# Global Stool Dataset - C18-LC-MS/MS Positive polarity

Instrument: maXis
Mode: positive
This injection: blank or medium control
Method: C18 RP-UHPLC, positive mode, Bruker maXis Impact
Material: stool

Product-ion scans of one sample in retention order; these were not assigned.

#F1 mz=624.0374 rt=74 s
393.9695 3
413.9776 2
415.9687 3
475.9930 3
477.9892 6
540.0043 16
541.0089 3
558.0154 4
622.0294 100
624.0332 3

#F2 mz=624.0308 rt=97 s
393.9703 4
413.9752 4
415.9703 3
455.9862 3
475.9933 4
477.9888 10
540.0061 16
558.0162 5
622.0298 100
624.0353 3

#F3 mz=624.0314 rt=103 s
331.9532 3
393.9678 4
415.9748 4
455.9855 4
475.9946 5
477.9890 8
540.0045 16
558.0175 6
622.0294 100
624.0324 4

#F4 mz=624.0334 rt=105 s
393.9694 5
413.9755 2
415.9692 2
455.9864 3
475.9899 4
477.9902 6
540.0059 16
558.0178 6
622.0292 100
624.0347 4

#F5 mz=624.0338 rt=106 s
331.9537 3
393.9697 3
415.9726 4
455.9870 3
475.9894 3
477.9908 5
540.0064 14
558.0165 7
622.0291 100
624.0333 3

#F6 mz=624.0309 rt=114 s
331.9513 3
351.9563 3
393.9702 4
415.9727 3
455.9849 3
477.9871 6
540.0063 17
558.0156 5
622.0287 100
624.0310 3

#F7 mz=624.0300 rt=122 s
393.9699 4
413.9753 3
455.9809 4
475.9915 4
477.9876 6
540.0064 20
541.0128 3
558.0162 7
622.0291 100
624.0349 3

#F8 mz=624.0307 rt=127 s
351.9606 3
393.9688 3
413.9751 4
475.9915 4
477.9875 8
540.0065 15
541.0074 4
558.0146 7
622.0281 100
624.0308 3

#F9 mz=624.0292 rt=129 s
331.9506 3
393.9698 4
415.9703 3
455.9880 5
475.9923 5
477.9890 8
540.0056 14
558.0130 5
622.0280 100
624.0320 3

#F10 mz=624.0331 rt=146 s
351.9606 2
393.9712 4
413.9766 3
455.9893 4
475.9919 6
477.9871 7
540.0048 16
558.0168 5
622.0291 100
624.0309 4

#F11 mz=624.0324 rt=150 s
331.9536 3
393.9694 5
415.9703 4
455.9874 3
475.9969 4
477.9884 6
540.0068 16
541.0079 3
558.0169 6
622.0294 100

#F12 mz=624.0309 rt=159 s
331.9525 3
393.9696 6
413.9773 3
455.9868 4
475.9914 5
477.9885 8
540.0043 14
558.0145 5
622.0286 100
624.0333 3

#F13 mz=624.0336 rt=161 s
393.9696 4
413.9744 3
415.9702 3
455.9850 4
475.9930 3
477.9865 6
540.0044 17
541.0079 3
558.0137 5
622.0289 100

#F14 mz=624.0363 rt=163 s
331.9537 3
393.9707 3
413.9752 3
415.9730 3
475.9938 4
477.9880 6
540.0049 14
558.0190 6
622.0284 100
624.0350 3

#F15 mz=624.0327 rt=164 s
393.9679 5
415.9700 5
455.9853 4
475.9933 5
477.9900 6
540.0052 15
541.0070 3
558.0170 6
622.0286 100
624.0358 4

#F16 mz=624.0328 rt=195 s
393.9698 5
415.9692 2
455.9861 3
475.9917 5
477.9858 7
540.0043 12
541.0126 2
558.0152 6
622.0286 100
624.0392 3

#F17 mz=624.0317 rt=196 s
393.9682 4
413.9782 3
455.9865 4
475.9895 5
477.9879 6
540.0058 12
541.0079 2
558.0157 7
622.0291 100
624.0346 4

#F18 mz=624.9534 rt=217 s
331.9574 4
413.9807 4
455.9811 4
477.9907 8
478.9907 4
540.0086 16
541.0198 4
558.0169 6
622.0308 100
623.0329 35

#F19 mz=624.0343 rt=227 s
331.9501 3
393.9708 6
415.9709 3
455.9860 4
475.9948 4
477.9873 7
540.0040 15
558.0143 5
622.0294 100
624.0334 4

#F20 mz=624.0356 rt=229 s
331.9484 3
393.9714 4
415.9733 3
455.9886 3
475.9945 5
477.9873 7
540.0068 15
558.0146 5
622.0290 100
624.0305 3

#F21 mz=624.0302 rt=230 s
331.9514 3
393.9679 3
413.9737 4
455.9871 3
475.9928 4
477.9873 6
540.0055 15
558.0143 6
622.0284 100
624.0303 4

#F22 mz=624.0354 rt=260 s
331.9612 2
393.9718 4
415.9688 2
455.9849 4
475.9926 4
477.9886 8
540.0053 13
558.0157 6
622.0280 100
624.0308 3

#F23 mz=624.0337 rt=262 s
393.9705 5
413.9762 3
455.9859 3
475.9932 5
477.9887 6
540.0050 14
541.0094 2
558.0165 7
622.0292 100
624.0322 4

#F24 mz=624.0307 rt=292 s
393.9709 5
413.9769 3
455.9901 3
475.9965 5
477.9867 5
540.0045 20
541.0058 4
558.0145 7
622.0276 100
624.0272 4

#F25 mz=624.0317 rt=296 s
393.9687 4
413.9755 2
455.9844 3
475.9905 4
477.9896 5
540.0041 16
541.0027 3
558.0182 5
622.0304 100
624.0358 3

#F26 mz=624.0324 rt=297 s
393.9674 5
413.9779 3
415.9705 3
455.9834 4
475.9922 4
477.9892 7
540.0038 14
558.0154 4
622.0294 100
624.0331 3

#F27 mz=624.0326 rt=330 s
331.9512 3
351.9603 3
393.9717 5
475.9922 5
477.9860 7
540.0049 16
541.0057 3
558.0154 6
622.0293 100
624.0409 4

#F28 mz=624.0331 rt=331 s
291.9395 3
393.9702 4
413.9749 3
455.9852 3
475.9901 3
477.9922 6
540.0049 18
558.0180 6
622.0294 100
624.0327 4

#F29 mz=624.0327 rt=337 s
331.9524 3
393.9696 5
415.9749 4
455.9835 3
475.9916 2
477.9881 8
540.0073 16
558.0165 7
622.0287 100
624.0267 3

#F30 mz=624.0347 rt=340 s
393.9689 6
413.9776 4
415.9680 3
455.9804 3
475.9932 5
477.9884 8
540.0063 16
558.0168 6
622.0291 100
624.0269 5

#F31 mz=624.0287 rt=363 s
287.9465 3
331.9519 3
393.9709 5
413.9759 3
455.9834 4
475.9900 6
477.9893 7
540.0032 17
558.0135 6
622.0281 100

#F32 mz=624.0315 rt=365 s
331.9529 4
351.9571 4
455.9848 3
475.9953 4
477.9870 7
540.0040 14
558.0182 6
622.0287 100
622.1237 4
624.0296 3

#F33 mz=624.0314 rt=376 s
331.9538 3
393.9701 4
413.9763 4
455.9881 4
477.9878 8
540.0060 17
541.0095 3
558.0160 8
622.0292 100
624.0349 4

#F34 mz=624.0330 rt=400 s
331.9554 3
393.9708 3
455.9877 5
475.9926 5
477.9868 7
540.0052 15
541.0056 5
558.0186 5
622.0296 100
624.0380 3

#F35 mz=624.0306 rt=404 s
331.9536 4
351.9586 4
393.9668 5
455.9878 5
475.9950 6
477.9879 8
540.0055 21
558.0131 7
622.0291 100
624.0341 4

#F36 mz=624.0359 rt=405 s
331.9563 3
351.9610 3
393.9698 3
413.9807 3
475.9904 4
477.9871 7
540.0031 13
558.0160 7
622.0288 100
624.0388 3

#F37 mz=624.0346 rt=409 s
331.9552 2
351.9563 2
393.9684 3
415.9664 3
475.9932 5
477.9867 6
540.0062 11
558.0136 5
622.0285 100
624.0314 4

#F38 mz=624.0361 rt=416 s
331.9517 4
393.9713 4
415.9755 4
475.9950 7
477.9902 8
540.0034 16
541.0088 4
558.0162 5
622.0284 100
624.0353 4

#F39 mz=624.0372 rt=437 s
287.9484 3
331.9513 3
371.9698 2
393.9686 5
413.9761 3
475.9932 6
477.9892 8
540.0035 19
558.0154 4
622.0292 100

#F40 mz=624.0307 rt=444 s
289.9420 3
393.9664 4
413.9778 4
415.9722 4
455.9821 3
475.9906 6
477.9881 8
540.0063 18
558.0140 7
622.0292 100

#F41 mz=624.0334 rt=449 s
393.9676 5
413.9725 4
415.9654 4
455.9870 5
475.9908 5
477.9882 8
540.0064 14
558.0154 4
622.0284 100
624.0329 3

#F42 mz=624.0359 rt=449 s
393.9706 4
413.9819 3
415.9703 2
455.9858 3
475.9935 4
477.9883 7
540.0031 14
558.0143 7
622.0294 100
622.1292 3

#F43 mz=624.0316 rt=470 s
289.9408 3
351.9584 3
393.9671 4
455.9908 3
475.9937 4
477.9882 6
540.0065 14
558.0131 6
622.0297 100
624.0406 3

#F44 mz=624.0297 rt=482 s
331.9569 2
393.9720 6
413.9808 2
455.9851 4
475.9922 5
477.9901 5
540.0054 16
541.0058 2
558.0132 5
622.0292 100

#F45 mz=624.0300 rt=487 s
331.9514 5
351.9572 3
393.9673 5
455.9869 6
475.9964 4
477.9911 7
540.0022 21
558.0186 6
559.0088 3
622.0279 100

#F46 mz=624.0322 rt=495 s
393.9675 4
413.9698 4
455.9845 4
457.9857 3
475.9919 4
477.9861 6
540.0037 19
558.0151 6
622.0284 100
624.0386 3

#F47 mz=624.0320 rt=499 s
351.9540 4
393.9693 6
415.9732 5
455.9832 5
477.9880 7
540.0074 14
541.0134 4
558.0169 7
622.0297 100
624.0327 3

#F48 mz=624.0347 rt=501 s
331.9522 3
393.9648 5
413.9744 4
455.9877 3
475.9939 4
477.9887 9
540.0081 19
541.0046 3
558.0167 7
622.0287 100

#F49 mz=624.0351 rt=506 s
331.9532 3
351.9566 3
393.9677 4
413.9743 3
475.9922 6
477.9899 7
540.0051 18
558.0162 8
622.0294 100
622.1353 5

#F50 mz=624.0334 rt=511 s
291.9370 3
331.9507 5
393.9718 3
413.9800 3
415.9704 3
475.9944 5
477.9855 8
540.0064 11
558.0128 6
622.0300 100

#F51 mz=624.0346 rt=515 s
331.9500 3
393.9716 5
413.9738 4
415.9739 3
455.9843 3
475.9941 7
477.9882 6
540.0053 17
558.0152 7
622.0295 100

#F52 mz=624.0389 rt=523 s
289.9391 4
393.9709 4
413.9759 5
455.9882 5
475.9915 5
477.9882 9
540.0035 17
541.0029 3
558.0186 6
622.0291 100

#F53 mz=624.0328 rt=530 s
331.9532 4
393.9706 5
415.9672 3
455.9806 5
475.9936 4
477.9881 12
540.0031 16
558.0148 5
622.0286 100
624.0377 4

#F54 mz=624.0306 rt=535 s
289.9479 3
393.9724 8
413.9781 5
415.9742 3
455.9849 3
477.9856 7
540.0067 15
558.0155 5
622.0283 100
624.0261 4

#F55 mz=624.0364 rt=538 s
331.9488 4
393.9702 7
413.9771 4
415.9670 4
455.9875 4
475.9947 4
477.9946 7
540.0039 20
558.0171 5
622.0288 100

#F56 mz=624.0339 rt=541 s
331.9481 3
351.9570 3
393.9670 7
415.9708 3
475.9931 3
477.9870 8
540.0019 18
558.0170 5
622.0292 100
624.0312 3

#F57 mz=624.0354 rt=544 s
331.9552 4
393.9738 4
413.9760 3
455.9898 4
475.9934 4
477.9874 5
540.0040 14
558.0136 7
622.0291 100
624.0329 4

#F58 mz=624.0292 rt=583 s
331.9507 3
393.9648 3
455.9844 3
475.9953 3
477.9933 5
540.0076 16
540.9918 2
558.0128 5
622.0275 100
624.0242 3

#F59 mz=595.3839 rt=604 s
176.9867 11
183.1131 12
302.1418 11
315.1988 15
317.1074 19
327.0493 16
329.1700 15
360.9422 12
572.5318 11
595.3792 100

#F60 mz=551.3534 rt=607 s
211.0570 15
276.8994 14
285.1772 11
301.1387 19
319.1922 16
323.2750 14
350.7397 12
392.4513 15
449.0378 13
551.3538 100

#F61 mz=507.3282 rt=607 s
139.0686 8
199.9926 10
233.0889 9
251.1268 8
329.7690 9
339.2137 8
355.9146 9
375.1081 9
441.7918 10
507.3289 100

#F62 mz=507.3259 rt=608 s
175.0431 9
176.1019 10
177.0474 9
189.0922 11
241.2374 11
318.1454 9
361.2103 9
362.2273 9
392.3015 9
507.3258 100

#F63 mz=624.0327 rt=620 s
331.9514 4
393.9689 6
413.9729 4
455.9925 5
475.9929 3
477.9900 6
540.0062 17
541.0060 5
558.0161 7
622.0298 100

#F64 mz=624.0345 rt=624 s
393.9708 3
415.9730 3
455.9875 5
475.9903 5
477.9910 6
540.0013 16
541.0103 3
558.0135 4
622.0284 100
624.0330 6

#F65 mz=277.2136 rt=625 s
121.0280 15
149.0224 100
150.0240 20
150.0850 7
152.9500 8
158.9620 7
167.0401 8
181.0183 8
197.0267 10
252.1167 9

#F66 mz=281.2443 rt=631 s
95.0811 10
107.0835 12
148.9908 14
149.0232 100
150.0225 24
154.9748 12
184.1877 11
198.8723 12
205.1925 10
234.1355 17

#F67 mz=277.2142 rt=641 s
99.9866 11
121.0240 23
122.9893 9
128.0735 9
149.0234 100
150.0210 12
158.0985 12
192.1024 9
221.1390 9
234.1240 16

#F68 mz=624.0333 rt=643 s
393.9706 4
413.9739 3
415.9720 3
455.9829 5
477.9889 4
540.0056 15
541.0305 4
558.0186 5
622.0280 100
624.0341 6

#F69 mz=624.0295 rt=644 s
351.9564 3
413.9777 5
415.9707 4
455.9883 3
475.9983 4
477.9878 7
540.0051 13
541.0066 3
558.0152 7
622.0281 100

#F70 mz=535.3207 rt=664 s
136.0125 83
160.1046 100
195.1426 95
266.1470 83
272.2686 88
321.9151 84
337.2144 81
361.7247 81
509.2572 87
532.4556 85

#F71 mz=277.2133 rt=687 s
105.0738 11
107.0796 12
130.0247 13
149.0219 100
150.0241 19
159.0073 11
162.1331 13
191.0918 12
206.9878 11
234.1291 18

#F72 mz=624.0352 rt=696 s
287.9474 3
393.9719 3
455.9834 6
475.9930 7
477.9909 9
540.0035 16
541.0102 5
558.0135 5
622.0280 100
624.0353 3

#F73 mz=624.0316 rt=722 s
331.9530 3
393.9708 4
413.9749 3
415.9736 3
455.9972 4
475.9913 7
477.9877 9
540.0067 11
558.0148 5
622.0289 100

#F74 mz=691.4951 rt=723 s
119.0818 13
148.0368 13
322.2149 12
344.2249 13
373.2975 13
377.2754 15
408.3291 13
439.2933 13
593.0031 13
691.4973 100

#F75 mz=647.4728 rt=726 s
144.0396 8
191.1012 8
299.1789 11
333.2834 8
349.1891 8
349.2263 8
357.2160 12
373.2342 13
377.2247 8
647.4725 100

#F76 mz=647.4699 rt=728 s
47.0321 10
127.0387 10
141.0658 10
229.0490 11
249.2528 9
269.2070 12
301.1407 11
371.1800 9
645.3102 9
647.4707 100

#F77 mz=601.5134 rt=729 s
138.0647 53
213.0542 59
233.1161 59
315.1988 65
315.2271 63
319.2493 100
358.3825 64
371.2029 59
381.4444 65
498.0951 57

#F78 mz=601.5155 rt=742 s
301.2085 23
305.2469 13
319.2564 12
320.2603 10
343.2171 18
344.2297 16
345.2321 13
345.2825 12
433.4299 12
601.5184 100

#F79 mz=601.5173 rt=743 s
199.9365 9
299.0644 7
301.2129 18
305.2417 9
306.2559 10
319.2658 8
320.2713 7
345.1904 7
346.2314 7
601.5115 100

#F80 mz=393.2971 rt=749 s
115.9613 16
131.0000 16
149.0218 100
167.0098 18
170.9952 22
173.0092 19
174.9889 35
185.0379 17
199.0218 16
331.1840 17

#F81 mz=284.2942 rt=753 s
146.0698 13
149.1288 13
162.9010 13
163.1485 16
171.1171 17
175.1458 13
210.8817 18
211.1162 14
230.8752 15
284.2906 100

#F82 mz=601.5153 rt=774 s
217.1238 5
232.1187 6
293.2184 6
305.2481 9
306.2605 6
319.2606 11
320.2567 8
326.2195 5
559.7526 7
601.5164 100

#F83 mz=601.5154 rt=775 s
167.9938 5
235.9045 5
302.8680 6
305.2467 15
319.2608 18
324.0869 6
335.0166 6
371.2260 6
599.4037 6
601.5163 100

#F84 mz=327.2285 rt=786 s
58.0130 9
116.9686 8
163.0429 8
201.8861 9
234.9071 9
256.2938 10
256.8956 11
285.2807 9
325.2104 13
327.2285 100

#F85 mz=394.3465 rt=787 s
116.9839 5
134.0959 13
135.0995 7
137.1344 5
158.9906 7
174.9892 7
188.9998 7
203.0280 8
323.2510 6
394.3462 100

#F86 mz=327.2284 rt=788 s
135.1144 12
186.2194 21
193.8865 12
222.8640 14
236.8900 16
256.2639 19
257.2575 12
293.2558 11
325.2090 17
327.2293 100

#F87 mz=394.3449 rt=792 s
111.0945 4
134.0950 15
149.0190 7
307.7544 3
313.1671 3
323.2575 6
323.3069 4
349.2400 4
358.4050 4
394.3458 100

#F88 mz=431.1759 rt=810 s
95.0819 11
125.0857 14
135.1143 13
150.0531 12
199.0658 11
297.7317 15
385.2191 17
420.1411 11
428.3952 16
431.1775 100

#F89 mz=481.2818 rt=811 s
109.0716 10
150.8994 13
216.9364 10
277.1707 11
333.0475 10
348.2573 10
439.2593 10
452.2268 12
478.8842 10
481.2838 100

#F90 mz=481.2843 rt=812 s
110.0016 13
140.0690 10
147.0130 10
174.1291 9
184.8846 10
189.0212 10
255.1306 9
343.2151 19
441.2964 11
481.2826 100

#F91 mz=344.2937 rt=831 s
90.0093 12
127.0791 11
161.1248 10
203.1450 10
246.1782 9
313.7115 11
326.1694 10
328.2575 15
330.2616 10
344.2904 100

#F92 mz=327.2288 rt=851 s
95.0888 8
233.8979 10
235.8978 10
238.8798 9
243.8811 10
262.9029 9
263.8851 11
282.2891 9
325.2121 14
327.2265 100

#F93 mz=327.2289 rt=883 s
158.9629 13
186.2213 9
210.8793 13
216.8888 9
217.8833 10
230.8777 10
232.8671 10
243.8824 10
325.2098 22
327.2303 100

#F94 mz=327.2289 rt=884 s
98.9589 11
210.8821 11
220.8755 15
233.8960 18
236.8980 15
238.8732 14
245.8762 11
246.9081 12
251.9191 11
327.2287 100

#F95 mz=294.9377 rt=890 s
115.9639 100
115.9856 21
117.9584 90
118.9641 21
119.9534 21
133.9770 29
135.9671 14
158.9639 19
211.9447 29
229.9552 45

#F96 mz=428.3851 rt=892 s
90.9737 10
158.9633 11
171.0349 10
175.0301 11
189.0159 11
217.1856 10
246.1871 11
343.2236 10
426.3761 11
428.3842 100

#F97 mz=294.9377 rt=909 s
79.0940 9
115.9633 88
117.9596 100
119.9547 24
121.9535 11
135.9780 10
211.9474 16
229.9584 11
231.9483 14
247.9611 13

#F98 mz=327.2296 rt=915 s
186.2198 16
210.8833 25
212.8795 21
215.8875 21
222.8657 17
233.8982 28
235.8907 24
243.8824 31
256.8992 19
327.2283 100

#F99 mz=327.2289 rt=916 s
115.9632 19
186.2164 11
215.8893 23
217.8818 21
233.9032 29
234.8992 12
235.8978 12
238.8784 17
243.8871 17
327.2279 100

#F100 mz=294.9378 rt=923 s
115.9641 73
117.9575 100
119.9533 21
126.9784 13
133.9738 20
211.9484 25
229.9597 15
230.9530 15
231.9549 22
247.9635 29

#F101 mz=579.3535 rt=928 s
95.0918 17
155.0272 10
259.1183 11
273.0566 11
278.2843 13
293.1474 12
327.2659 10
332.4136 11
345.2375 14
579.3471 100

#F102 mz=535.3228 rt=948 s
186.0436 16
243.1156 18
258.1083 17
265.9463 13
301.2087 23
320.1418 15
436.8888 16
489.3203 14
504.3889 14
535.3224 100

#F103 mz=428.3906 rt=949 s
117.8510 12
139.1464 12
159.0078 13
176.9847 12
208.9721 13
233.0745 11
239.0389 16
251.7801 12
359.2122 11
428.3862 100

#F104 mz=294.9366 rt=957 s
60.9735 16
97.9704 13
115.9631 100
117.9598 61
119.9540 38
151.9979 14
211.9487 24
229.9552 17
249.9567 13
293.2018 17

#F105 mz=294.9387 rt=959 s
115.9647 77
117.9605 100
119.9562 22
133.9719 23
175.0699 11
211.9422 15
213.9415 12
229.9570 24
247.9744 10
254.1321 11

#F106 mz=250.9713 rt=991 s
113.9650 16
114.9674 10
115.9593 100
117.9562 18
133.9717 54
144.0872 10
167.9177 10
171.9014 9
201.8639 11
203.8792 12

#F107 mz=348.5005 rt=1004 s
160.9611 25
172.8603 38
190.8693 100
200.8691 26
207.8941 26
208.8821 43
217.8818 24
226.8914 45
264.8719 32
282.8874 33

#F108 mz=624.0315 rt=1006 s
393.9681 3
413.9765 3
415.9667 3
455.9863 3
475.9938 4
477.9887 5
540.0063 14
558.0148 6
622.0280 100
624.0325 3

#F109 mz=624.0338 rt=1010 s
331.9509 3
393.9693 5
415.9700 3
455.9879 4
475.9919 5
477.9886 6
540.0049 16
558.0157 7
622.0295 100
624.0328 4

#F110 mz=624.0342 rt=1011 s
331.9498 3
393.9682 4
413.9785 3
455.9846 4
475.9899 4
477.9879 7
540.0057 16
558.0177 5
622.0280 100
624.0345 4

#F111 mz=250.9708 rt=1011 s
113.9636 16
115.9590 100
124.0629 8
126.0588 8
131.9879 8
133.9694 11
134.9687 11
136.9294 10
158.8942 9
170.9656 8

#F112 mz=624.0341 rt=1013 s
393.9696 5
413.9760 3
415.9736 3
455.9884 4
475.9942 5
477.9890 7
540.0056 16
558.0149 6
622.0295 100
624.0272 4

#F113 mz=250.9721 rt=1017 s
115.9576 100
116.9606 18
131.9748 21
133.9676 30
142.9773 11
151.9838 11
165.9592 13
174.8952 12
180.9029 11
186.9251 14
